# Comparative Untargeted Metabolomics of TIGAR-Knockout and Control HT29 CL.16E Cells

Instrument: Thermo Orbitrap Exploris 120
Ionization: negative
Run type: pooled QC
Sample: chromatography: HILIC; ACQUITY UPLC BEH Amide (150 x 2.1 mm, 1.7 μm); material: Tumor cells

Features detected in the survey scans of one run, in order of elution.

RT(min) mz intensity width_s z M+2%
0.02 89.043 3.0e5 3 - -
0.02 141.938 2.3e5 1 - -
0.03 109.942 1.0e6 2 - -
0.03 139.938 9.2e5 2 - -
0.03 85.029 4.9e5 11 - -
0.03 111.937 3.9e5 2 - -
0.03 91.030 1.7e5 2 - -
0.03 98.025 1.6e5 5 - -
0.04 93.021 6.5e5 2 - -
0.04 86.000 5.0e5 4 - -
0.04 136.026 2.7e5 2 - -
0.04 100.004 1.4e5 2 - -
0.04 109.016 1.2e5 3 - -
0.05 141.938 2.4e5 4 - -
0.05 80.917 2.8e5 3 - -
0.05 110.940 2.4e5 3 - -
0.05 72.993 1.5e5 4 - -
0.05 84.991 1.3e5 7 - -
0.06 95.980 6.8e5 3 - -
0.06 80.002 1.5e5 2 - -
0.07 111.937 4.0e5 4 - -
0.07 87.045 3.0e5 2 - -
0.07 135.938 1.3e5 8 - -
0.08 86.000 4.9e5 2 - -
0.08 96.977 3.3e5 4 - -
0.08 87.009 2.9e5 4 - -
0.08 136.026 2.8e5 3 1 -
0.08 73.029 1.1e5 11 - -
0.09 96.985 1.2e5 7 - -
0.09 89.043 3.2e5 5 - -
0.09 80.965 2.5e5 6 - -
0.10 95.976 5.1e5 8 - -
0.10 86.000 5.0e5 2 - -
0.10 80.917 2.8e5 3 - -
0.10 85.004 2.3e5 3 - -
0.10 91.030 2.1e5 4 - -
0.10 109.016 1.5e5 6 - -
0.10 139.938 8.8e5 5 - -
0.10 84.020 1.3e5 12 - -
0.11 136.026 3.0e5 5 - -
0.11 110.940 2.6e5 2 - -
0.11 72.993 1.6e5 6 - -
0.12 94.977 9.1e4 2 - -
0.12 98.949 1.8e5 2 - -
0.13 93.021 7.6e5 5 - -
0.13 111.937 3.8e5 14 - -
0.13 85.004 2.6e5 4 - -
0.13 91.030 2.3e5 3 - -
0.13 89.024 1.6e5 6 - -
0.14 119.035 3.9e5 10 - -
0.14 117.929 3.3e5 5 - -
0.14 100.004 1.4e5 7 - -
0.14 109.942 9.9e5 4 - -
0.14 139.938 8.9e5 7 - -
0.14 112.015 4.1e5 3 - -
0.14 87.045 3.4e5 2 - -
0.14 87.009 3.0e5 3 - -
0.14 135.043 2.6e5 2 - -
0.14 137.010 1.6e5 8 - -
0.15 95.986 2.3e5 6 - -
0.15 111.020 2.1e5 3 - -
0.15 126.905 1.4e5 10 - -
0.16 89.043 3.2e5 3 - -
0.16 96.977 3.1e5 6 - -
0.16 115.004 8.5e4 4 - -
0.16 95.980 6.5e5 4 - -
0.16 94.977 9.9e4 7 - -
0.17 110.940 2.6e5 3 1 -
0.17 80.965 2.4e5 3 - -
0.17 89.024 1.7e5 4 - -
0.17 80.012 1.1e5 2 - -
0.18 135.939 1.4e5 6 - -
0.18 135.939 1.3e5 5 - -
0.19 85.030 4.4e5 2 - -
0.19 136.026 3.0e5 7 - -
0.19 112.052 1.2e5 9 - -
0.20 112.015 3.8e5 3 - -
0.20 89.043 3.4e5 4 - -
0.20 78.919 2.7e5 11 - -
0.20 105.989 2.5e5 7 - -
0.20 137.010 1.5e5 3 - -
0.20 91.030 2.1e5 4 - -
0.22 86.000 5.2e5 6 - -
0.22 98.949 1.8e5 4 - -
0.22 119.024 9.6e4 7 - -
0.22 119.035 3.5e5 2 - -
0.22 135.948 3.0e5 4 - -
0.22 110.940 2.5e5 4 - -
0.22 94.982 2.3e5 4 - -
0.22 96.020 2.3e5 13 - -
0.23 93.021 8.6e5 3 - -
0.23 137.010 1.5e5 3 - -
0.23 111.020 2.1e5 4 - -
0.23 80.002 1.6e5 2 - -
0.24 87.045 2.8e5 3 - -
0.24 98.025 1.7e5 4 - -
0.24 109.016 1.5e5 5 - -
0.24 86.000 4.9e5 1 - -
0.24 85.029 4.9e5 5 - -
0.24 96.977 3.1e5 2 - -
0.24 141.938 2.4e5 10 - -
0.24 84.991 1.2e5 7 - -
0.25 87.009 2.8e5 4 - -
0.25 115.004 9.2e4 7 - -
0.25 112.999 1.6e5 6 - -
0.25 135.939 1.3e5 6 - -
0.25 94.977 1.1e5 7 - -
0.25 112.004 9.0e4 26 - -
0.26 109.942 1.0e6 3 1 -
0.26 110.940 2.6e5 1 - -
0.26 137.010 1.5e5 8 - -
0.26 100.004 1.3e5 3 - -
0.27 96.977 3.0e5 2 - -
0.28 112.016 4.0e5 2 - -
0.28 126.905 1.2e5 4 - -
0.29 110.940 2.5e5 1 - -
0.29 86.000 4.8e5 6 1 -
0.29 141.938 2.3e5 6 - -
0.29 119.024 9.3e4 2 - -
0.30 139.938 9.0e5 5 - -
0.30 117.929 3.0e5 13 - -
0.30 80.917 2.8e5 17 - -
0.30 87.045 3.0e5 7 - -
0.30 105.989 2.4e5 6 - -
0.30 80.002 1.9e5 15 - -
0.30 98.025 1.6e5 2 - -
0.30 71.014 1.1e5 36 - -
0.31 93.021 8.3e5 5 - -
0.31 135.948 3.0e5 4 - -
0.31 95.980 6.1e5 2 - -
0.31 73.029 9.7e4 2 - -
0.31 115.004 8.8e4 12 - -
0.32 89.043 3.3e5 7 - -
0.32 87.045 3.0e5 2 - -
0.32 135.043 2.9e5 2 - -
0.33 109.942 9.6e5 2 - -
0.33 96.977 2.9e5 4 - -
0.33 136.026 2.9e5 3 - -
0.33 110.940 2.6e5 4 - -
0.33 98.025 1.5e5 2 - -
0.33 109.016 1.5e5 6 - -
0.33 72.993 1.4e5 4 - -
0.33 80.965 2.5e5 7 - -
0.33 80.002 1.7e5 2 - -
0.34 112.052 1.2e5 5 - -
0.34 87.009 2.9e5 9 - -
0.34 105.989 2.5e5 5 - -
0.34 78.919 2.5e5 6 - -
0.34 111.020 2.2e5 15 - -
0.34 112.999 1.5e5 12 - -
0.34 94.977 1.2e5 9 - -
0.34 92.025 1.1e5 27 - -
0.35 139.938 8.9e5 4 - -
0.35 93.009 2.7e5 18 - -
0.35 91.030 2.5e5 2 - -
0.35 98.949 1.8e5 6 - -
0.35 72.993 1.3e5 2 - -
0.35 119.947 9.2e4 22 - -
0.35 111.937 3.7e5 2 - -
0.35 80.002 1.9e5 1 - -
0.36 95.980 5.9e5 2 - -
0.36 86.000 5.2e5 3 - -
0.36 112.016 3.4e5 2 - -
0.37 111.031 9.2e4 9 - -
0.37 86.000 5.0e5 1 1 -
0.37 89.043 3.3e5 1 - -
0.37 98.025 1.7e5 3 - -
0.37 109.016 1.5e5 3 1 -
0.37 84.020 1.2e5 14 - -
0.38 91.030 1.9e5 2 - -
0.40 95.976 5.1e5 6 - -
0.40 87.045 3.1e5 5 - -
0.40 110.940 2.7e5 9 - -
0.40 139.015 8.9e4 12 - -
0.40 119.024 8.8e4 3 - -
0.40 95.980 6.3e5 2 - -
0.40 89.043 3.5e5 5 - -
0.40 96.977 3.2e5 8 - -
0.40 96.970 1.2e5 16 - -
0.41 93.021 9.1e5 6 - -
0.41 86.000 5.0e5 1 - -
0.41 89.024 1.7e5 3 1 -
0.41 137.010 1.5e5 12 - -
0.41 94.005 1.4e5 3 - -
0.41 96.985 1.1e5 24 - -
0.42 141.938 2.2e5 2 - -
0.42 72.993 1.6e5 5 - -
0.42 114.020 1.1e5 7 - -
0.42 95.976 4.7e5 2 - -
0.42 135.042 3.0e5 7 - -
0.42 80.002 1.8e5 5 - -
0.43 109.942 1.0e6 2 - -
0.43 139.938 9.1e5 2 - -
0.43 85.029 4.4e5 4 - -
0.43 111.937 3.9e5 5 - -
0.43 135.948 3.2e5 10 - -
0.43 94.982 2.5e5 7 - -
0.43 91.030 1.9e5 4 - -
0.43 98.949 1.8e5 4 - -
0.43 89.024 1.6e5 2 1 -
